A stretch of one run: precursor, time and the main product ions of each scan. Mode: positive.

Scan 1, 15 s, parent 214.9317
1. 110.0848|48
2. 110.9867|50
3. 119.9024|40
4. 125.9991|54
5. 129.0019|56
6. 158.0117|65
7. 158.9437|50
8. 161.0079|65
9. 170.0513|40
10. 174.0428|49
11. 174.9498|51
12. 176.9509|49
13. 177.0860|45
14. 183.9634|50
15. 186.9492|54
16. 197.9827|77
17. 198.0079|15
18. 198.9680|71
19. 200.0519|100
20. 205.0228|59
21. 211.0828|44
22. 213.0740|52
23. 213.1030|50
24. 213.1292|49

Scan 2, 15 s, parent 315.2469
1. 112.9112|71
2. 120.0179|69
3. 140.9346|80
4. 141.0480|63
5. 155.0510|55
6. 160.9448|89
7. 169.1208|63
8. 178.9767|63
9. 181.9846|83
10. 182.0223|60
11. 202.9761|63
12. 211.0134|80
13. 211.0337|61
14. 212.0005|61
15. 214.9482|100
16. 214.9841|57
17. 220.9962|65
18. 231.9122|82
19. 232.0183|55
20. 232.9695|85
21. 239.0711|52
22. 248.9132|63
23. 249.9127|58
24. 255.0676|80
25. 258.9378|61
26. 260.9948|65
27. 267.9437|72
28. 271.0247|82
29. 271.0935|94
30. 273.0665|66
31. 274.9576|83
32. 279.0618|68
33. 282.0019|60
34. 282.0855|55
35. 313.1271|72
36. 313.2575|77

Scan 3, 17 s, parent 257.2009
1. 95.0698|55
2. 102.8553|9
3. 110.0872|70
4. 128.0523|64
5. 130.0692|56
6. 132.1155|64
7. 134.9882|55
8. 135.0206|77
9. 136.9842|50
10. 138.0812|83
11. 144.0329|19
12. 155.0490|64
13. 159.0396|80
14. 160.1534|20
15. 167.0030|84
16. 167.0904|22
17. 169.0178|70
18. 175.0108|59
19. 180.1774|56
20. 185.0101|62
21. 189.1807|100
22. 190.0632|80
23. 193.1598|100
24. 195.1315|62
25. 196.9875|69
26. 207.0661|69
27. 223.0520|50
28. 238.1095|47
29. 241.0979|45
30. 255.1326|59
31. 255.1573|66
32. 255.1905|73

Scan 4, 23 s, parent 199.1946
1. 98.0596|100
2. 110.9751|76
3. 121.0626|90
4. 125.1030|49
5. 128.1080|70
6. 135.0148|54
7. 137.0178|61
8. 142.1266|51
9. 147.0296|86
10. 147.9504|81
11. 152.9618|63
12. 154.0146|51
13. 154.0591|68
14. 159.0114|63
15. 161.0329|73
16. 163.0342|63
17. 163.0571|61
18. 177.0210|63
19. 180.0951|63
20. 181.0873|59
21. 197.1181|54
22. 197.1628|68

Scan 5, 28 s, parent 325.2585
1. 102.0948|38
2. 120.0769|29
3. 134.0935|39
4. 141.0229|38
5. 143.1055|41
6. 146.1113|34
7. 152.0645|41
8. 176.1273|64
9. 192.0818|38
10. 199.0054|31
11. 199.9527|34
12. 206.0917|32
13. 215.0581|24
14. 223.0458|37
15. 227.0104|39
16. 228.0130|18
17. 228.9726|46
18. 230.9765|12
19. 232.1303|36
20. 237.9363|30
21. 238.0038|35
22. 263.0735|31
23. 263.8132|37
24. 265.0818|46
25. 267.1303|27
26. 285.2783|100
27. 286.2918|24
28. 288.1266|16
29. 290.0316|29
30. 299.3442|34
31. 305.1533|36
32. 310.1274|39
33. 319.8473|18
34. 323.1194|32

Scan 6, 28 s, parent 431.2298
1. 110.0731|32
2. 114.0186|22
3. 137.0175|25
4. 166.0898|12
5. 168.0628|23
6. 173.9809|20
7. 192.0377|22
8. 205.0787|23
9. 217.1147|24
10. 226.0621|100
11. 227.0692|36
12. 228.1208|80
13. 229.1312|27
14. 250.9473|34
15. 260.1443|36
16. 261.0278|17
17. 261.9868|16
18. 305.9813|15
19. 312.1810|21
20. 314.1814|13
21. 327.8983|23
22. 335.1708|27
23. 337.0133|33
24. 340.1920|17
25. 370.0529|14
26. 372.2191|20
27. 373.6949|15
28. 382.4205|31
29. 383.8696|16
30. 385.2199|23
31. 421.7848|31
32. 429.2522|15

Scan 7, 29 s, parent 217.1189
1. 132.0983|100
2. 137.1713|67
3. 167.0375|48
4. 172.0385|94
5. 173.0109|70
6. 173.1235|70
7. 176.1162|48
8. 178.0070|61
9. 183.1011|81
10. 201.1194|67
11. 201.1392|64
12. 210.9107|67
13. 215.1310|56

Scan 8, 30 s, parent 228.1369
1. 86.0129|17
2. 116.0702|89
3. 123.0390|34
4. 123.0810|33
5. 123.1031|50
6. 128.9607|33
7. 151.0382|52
8. 152.0425|42
9. 161.1312|34
10. 163.9424|39
11. 166.0873|43
12. 167.0676|42
13. 169.0602|29
14. 175.1115|36
15. 180.9934|35
16. 181.1031|58
17. 182.0471|35
18. 182.9881|32
19. 185.0344|45
20. 185.9831|34
21. 191.1480|37
22. 193.0900|38
23. 199.0056|38
24. 203.1340|28
25. 207.0357|39
26. 209.0939|48
27. 209.1572|30
28. 211.1276|59
29. 213.0550|41
30. 217.8838|45
31. 226.0679|100

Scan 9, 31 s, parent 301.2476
1. 95.0869|42
2. 95.1063|11
3. 102.0908|47
4. 121.0844|29
5. 146.0609|33
6. 172.9535|31
7. 177.0737|39
8. 183.8803|10
9. 200.9897|4
10. 205.0218|39
11. 217.1031|40
12. 228.1904|23
13. 247.1974|38
14. 248.9150|24
15. 259.1119|22
16. 260.8800|44
17. 267.1207|47
18. 275.0533|35
19. 283.1768|100
20. 284.0907|53
21. 285.1482|38

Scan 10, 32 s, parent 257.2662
1. 76.0951|16
2. 117.0907|42
3. 136.1176|26
4. 146.0273|29
5. 159.1142|34
6. 170.0217|27
7. 173.0137|42
8. 174.9957|24
9. 185.9289|33
10. 189.1311|31
11. 203.1369|21
12. 211.0525|30
13. 219.0310|26
14. 237.9242|17
15. 239.1445|100
16. 240.1470|36
17. 255.0818|13
18. 255.2280|28

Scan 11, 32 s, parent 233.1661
1. 101.0239|59
2. 101.9361|58
3. 107.0933|54
4. 116.0378|75
5. 127.9458|50
6. 146.0439|67
7. 158.9611|58
8. 165.0886|62
9. 190.9940|47
10. 207.1431|26
11. 215.1400|47
12. 215.2013|62
13. 216.0546|63
14. 217.0973|43
15. 223.1233|47
16. 230.9647|57
17. 231.0840|100
18. 231.1704|46

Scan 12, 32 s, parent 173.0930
1. 96.0772|56
2. 100.1317|71
3. 100.9979|67
4. 103.0502|74
5. 109.9208|55
6. 111.1071|100
7. 112.9544|65
8. 116.0164|50
9. 119.0173|76
10. 130.0978|82
11. 130.9982|59
12. 132.0001|55
13. 153.1365|68
14. 154.0342|33
15. 155.1105|56
16. 157.0873|76
17. 166.0232|65
18. 167.1586|67
19. 171.0612|52

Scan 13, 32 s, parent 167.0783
1. 96.0792|30
2. 103.0523|30
3. 104.0567|28
4. 112.9925|26
5. 120.0795|100
6. 121.0122|40
7. 121.0813|58
8. 125.9814|33
9. 128.9562|33
10. 128.9879|23
11. 135.0170|39
12. 136.9315|37
13. 149.0586|27
14. 149.0756|38
15. 149.9663|35
16. 151.0356|28
17. 151.0723|26
18. 151.0968|30
19. 167.0816|28

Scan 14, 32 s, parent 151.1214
1. 109.0255|51
2. 110.0523|48
3. 111.0022|49
4. 114.9919|47
5. 130.9959|100
6. 132.0024|10
7. 132.1259|52
8. 135.0955|51

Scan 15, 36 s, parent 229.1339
1. 105.0294|36
2. 111.9498|34
3. 116.0691|77
4. 117.0131|35
5. 118.0868|70
6. 119.0781|37
7. 125.8608|15
8. 130.9982|24
9. 159.0539|26
10. 183.1133|100
11. 183.1766|12
12. 184.1152|40
13. 185.1590|44
14. 187.9233|31
15. 188.0133|29
16. 191.0050|29
17. 197.0285|16
18. 198.1054|54
19. 211.1016|37
20. 212.9388|25
21. 220.8697|18
22. 227.1545|43

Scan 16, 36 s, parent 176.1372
1. 96.0421|39
2. 97.0648|53
3. 98.0930|37
4. 113.0686|39
5. 119.0672|16
6. 129.1144|100
7. 130.9617|46
8. 137.0223|45
9. 157.9965|47
10. 158.0840|45
11. 158.1138|39
12. 159.0747|69
13. 167.9803|37

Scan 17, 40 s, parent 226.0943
1. 87.9468|86
2. 98.9522|100
3. 99.0848|82
4. 113.0600|25
5. 118.0810|35
6. 135.0237|37
7. 151.0403|70
8. 151.0574|61
9. 160.0139|93
10. 163.0897|56
11. 178.9960|58
12. 183.1126|74
13. 183.9584|40
14. 191.1863|65
15. 200.9782|53
16. 208.9325|70
17. 209.0652|70
18. 209.1167|35
19. 209.1483|67
20. 211.1042|61

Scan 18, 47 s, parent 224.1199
1. 109.0940|92
2. 114.0845|67
3. 115.0260|71
4. 119.0867|100
5. 126.9549|37
6. 165.0501|90
7. 207.1473|86

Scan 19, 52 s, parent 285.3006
1. 103.0724|37
2. 131.0118|50
3. 135.0839|43
4. 143.1055|29
5. 149.9783|48
6. 155.1724|35
7. 165.9821|40
8. 190.0188|40
9. 192.9765|49
10. 200.0146|35
11. 213.0229|61
12. 219.2076|58
13. 222.2263|37
14. 223.0429|41
15. 223.0964|100
16. 223.2004|36
17. 224.9969|68
18. 225.1044|33
19. 226.0698|39
20. 238.0161|38
21. 252.1436|51
22. 257.2443|36
23. 265.2536|42
24. 283.0282|51
25. 283.1755|41
26. 283.2794|39

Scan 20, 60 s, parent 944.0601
1. 110.0670|98
2. 122.0763|100
3. 205.0988|60
4. 223.9624|52
5. 340.1115|73
6. 383.8856|83
7. 409.2182|46
8. 441.8536|46
9. 462.1358|10
10. 553.8694|33
11. 584.7940|83
12. 672.4340|23
13. 725.6791|50
14. 756.8546|65
15. 851.2927|48
16. 883.7354|40
17. 885.8132|69
18. 935.6755|10

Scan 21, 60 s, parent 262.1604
1. 98.9820|35
2. 132.0994|100
3. 171.0118|52
4. 177.9222|6
5. 188.0707|37
6. 204.0826|33
7. 207.1417|60
8. 245.0868|45
9. 252.3051|58

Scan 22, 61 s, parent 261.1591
1. 111.0421|41
2. 130.0456|49
3. 132.1031|100
4. 175.0748|35
5. 185.1158|66
6. 187.0895|40
7. 189.1285|52
8. 189.2325|17
9. 201.9786|55
10. 203.0512|60
11. 205.0932|33
12. 211.1365|39
13. 218.8717|35
14. 220.0780|45
15. 223.0402|28
16. 239.9978|57
17. 244.1158|44
18. 245.0985|61
19. 246.1255|35
20. 259.1346|36

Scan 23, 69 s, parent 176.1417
1. 114.0894|100
2. 116.0121|25
3. 116.9701|34
4. 121.9928|34
5. 122.0939|29
6. 126.1043|24
7. 128.0764|11
8. 128.1079|40
9. 130.9982|31
10. 131.0142|29
11. 140.1076|20
12. 146.1139|33
13. 151.9812|19
14. 154.9941|34
15. 158.0021|36
16. 158.1211|36
17. 159.0755|31
18. 159.1117|33
19. 160.0393|43
20. 174.1543|32

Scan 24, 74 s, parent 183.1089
1. 96.9707|90
2. 105.1252|77
3. 124.0521|98
4. 141.9528|90
5. 142.9532|69
6. 144.9398|38
7. 145.0260|60
8. 157.1445|100
9. 162.9907|69
10. 181.0736|56
11. 181.2182|33

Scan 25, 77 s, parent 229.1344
1. 100.9278|53
2. 112.0277|63
3. 116.0656|58
4. 118.0795|60
5. 128.9470|60
6. 132.0977|58
7. 137.0525|45
8. 142.9817|55
9. 145.9237|49
10. 151.0330|51
11. 155.1153|65
12. 158.9559|62
13. 177.1345|56
14. 177.1954|26
15. 183.1096|100
16. 184.1150|63
17. 185.1657|65
18. 186.1268|54
19. 187.9749|60
20. 188.9667|51
21. 191.1479|51
22. 211.1072|55

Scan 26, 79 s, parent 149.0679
1. 83.0687|24
2. 97.0863|23
3. 107.0478|16
4. 116.1063|26
5. 120.1095|48
6. 123.0124|22
7. 124.1097|23
8. 128.9809|25
9. 129.1116|100
10. 130.0045|21
11. 134.8481|20
12. 138.1149|28
13. 139.0751|44
14. 147.0655|24
15. 147.1113|22

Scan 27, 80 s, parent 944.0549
1. 141.9901|10
2. 204.7597|38
3. 381.4601|87
4. 447.8347|54
5. 464.1486|87
6. 591.9041|71
7. 638.9606|63
8. 682.6334|38
9. 696.8286|54
10. 703.3739|50
11. 704.9529|71
12. 735.3770|100
13. 738.5916|73
14. 747.4175|58
15. 756.8488|48
16. 759.3254|79
17. 766.6807|60
18. 771.1396|63
19. 772.7653|12
20. 783.6633|56
21. 801.8628|48
22. 831.8079|73
23. 854.1689|73
24. 910.7564|67
25. 944.0458|96

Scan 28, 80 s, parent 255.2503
1. 132.0641|29
2. 133.0815|38
3. 135.0215|13
4. 156.9675|48
5. 193.9814|11
6. 195.0139|22
7. 195.8792|9
8. 219.2018|34
9. 235.1267|46
10. 236.0950|52
11. 239.1524|100
12. 240.1672|56
13. 253.1465|42

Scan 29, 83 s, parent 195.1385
1. 105.0355|49
2. 118.9413|34
3. 136.0758|49
4. 142.9652|56
5. 147.9744|52
6. 164.9811|37
7. 167.0376|48
8. 174.9877|19
9. 176.0212|34
10. 178.9673|42
11. 179.0654|13
12. 192.9766|100
13. 193.1646|42

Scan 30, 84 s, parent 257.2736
1. 107.0870|41
2. 133.0814|100
3. 136.0803|32
4. 151.1480|43
5. 157.1220|44
6. 163.0720|42
7. 167.0658|59
8. 173.1602|43
9. 179.1772|35
10. 194.9971|34
11. 197.0786|83
12. 198.1080|41
13. 212.9920|48
14. 216.0515|43
15. 219.1015|55
16. 221.0323|47
17. 221.1565|46
18. 237.2166|53
19. 239.1431|86
20. 239.9451|41
21. 240.1579|40
22. 245.1520|40
23. 255.2055|49
24. 255.2500|53

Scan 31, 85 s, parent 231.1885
1. 95.1178|26
2. 102.0887|26
3. 103.0723|34
4. 105.0680|34
5. 124.9802|37
6. 132.1005|32
7. 133.1065|28
8. 147.0147|34
9. 151.0367|36
10. 153.0304|4
11. 159.0160|10
12. 162.0873|36
13. 175.0270|44
14. 176.1188|26
15. 183.1104|37
16. 183.9745|9
17. 187.9749|32
18. 188.9721|36
19. 190.8837|21
20. 190.9624|37
21. 195.0609|29
22. 195.1082|29
23. 229.0262|30
24. 229.0868|100
25. 229.1170|55
26. 229.1411|31

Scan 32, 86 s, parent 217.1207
1. 112.9923|59
2. 131.0048|60
3. 158.0788|59
4. 176.9967|72
5. 183.0283|98
6. 205.0814|86
7. 215.0813|100
8. 215.1630|59

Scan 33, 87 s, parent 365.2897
1. 103.0885|85
2. 143.0126|84
3. 167.9440|66
4. 177.1079|73
5. 232.1544|100
6. 244.9868|37
7. 249.1220|69
8. 287.1178|53
9. 293.0318|42
10. 305.1253|60
11. 340.0890|56
12. 363.2734|39

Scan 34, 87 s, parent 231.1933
1. 107.9619|42
2. 110.9538|47
3. 123.0455|38
4. 128.9492|45
5. 131.9153|20
6. 131.9702|42
7. 132.0959|47
8. 133.0962|30
9. 151.0379|33
10. 161.9556|49
11. 173.0842|49
12. 183.1118|30
13. 190.9772|39
14. 191.9659|54
15. 192.9765|38
16. 193.1257|45
17. 199.9976|40
18. 209.9838|55
19. 211.0956|42
20. 229.0138|86
21. 229.0829|100
22. 229.1261|33
23. 229.2134|44

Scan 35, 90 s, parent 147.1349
1. 106.0207|35
2. 110.9748|36
3. 111.1006|42
4. 116.9635|25
5. 120.1089|47
6. 123.0433|51
7. 126.0348|42
8. 128.9470|46
9. 128.9854|37
10. 129.1114|100
11. 131.0003|21
12. 133.1593|26
13. 138.1159|75

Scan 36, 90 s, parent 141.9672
1. 102.1289|4
2. 111.0293|100
3. 138.1285|19
4. 138.9437|30

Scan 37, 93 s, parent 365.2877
1. 142.1217|61
2. 159.9033|66
3. 160.1374|72
4. 176.9995|48
5. 183.1470|23
6. 218.2217|64
7. 232.1486|72
8. 234.7332|57
9. 272.0022|74
10. 278.9518|38
11. 290.2724|31
12. 303.2271|54
13. 305.0318|33
14. 305.0770|49
15. 315.2301|64
16. 325.2587|31
17. 347.2651|100
18. 363.3079|54

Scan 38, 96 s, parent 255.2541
1. 133.0881|44
2. 135.1143|33
3. 151.0402|47
4. 177.1131|33
5. 193.9977|49
6. 195.9123|33
7. 196.1101|39
8. 196.9024|32
9. 197.0476|23
10. 200.1157|32
11. 219.2106|46
12. 220.2132|37
13. 236.1313|34
14. 237.1263|36
15. 239.1429|100

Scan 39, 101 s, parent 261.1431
1. 99.0393|37
2. 115.0836|17
3. 119.0823|24
4. 130.9116|55
5. 132.1029|45
6. 136.0780|49
7. 151.0086|42
8. 164.9811|44
9. 165.0322|49
10. 169.0834|17
11. 171.9237|19
12. 181.0789|39
13. 189.1337|40
14. 192.0322|8
15. 197.9988|36
16. 200.8881|13
17. 207.0298|37
18. 218.9307|55
19. 220.0790|100
20. 220.2726|19
21. 221.0796|48
22. 223.0399|49
23. 243.1681|35
24. 259.1118|34
25. 259.1438|37

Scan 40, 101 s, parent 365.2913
1. 131.9862|71
2. 142.1204|100
3. 160.1399|75
4. 161.1359|73
5. 177.0921|71
6. 232.1546|65
7. 244.9900|49
8. 274.9146|67
9. 283.1755|65
10. 303.0675|58
11. 303.2304|82
12. 305.2020|51
13. 311.1867|42
14. 315.1134|98
15. 327.0124|58
16. 339.2090|71

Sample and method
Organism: Homo sapiens
Instrument: maXis
Run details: method: electrospray ionization (positive), C18 reverse phase, maXis Impact; material: skin swab; extract: ethanol-water (1:1); clinical group: healthy
Data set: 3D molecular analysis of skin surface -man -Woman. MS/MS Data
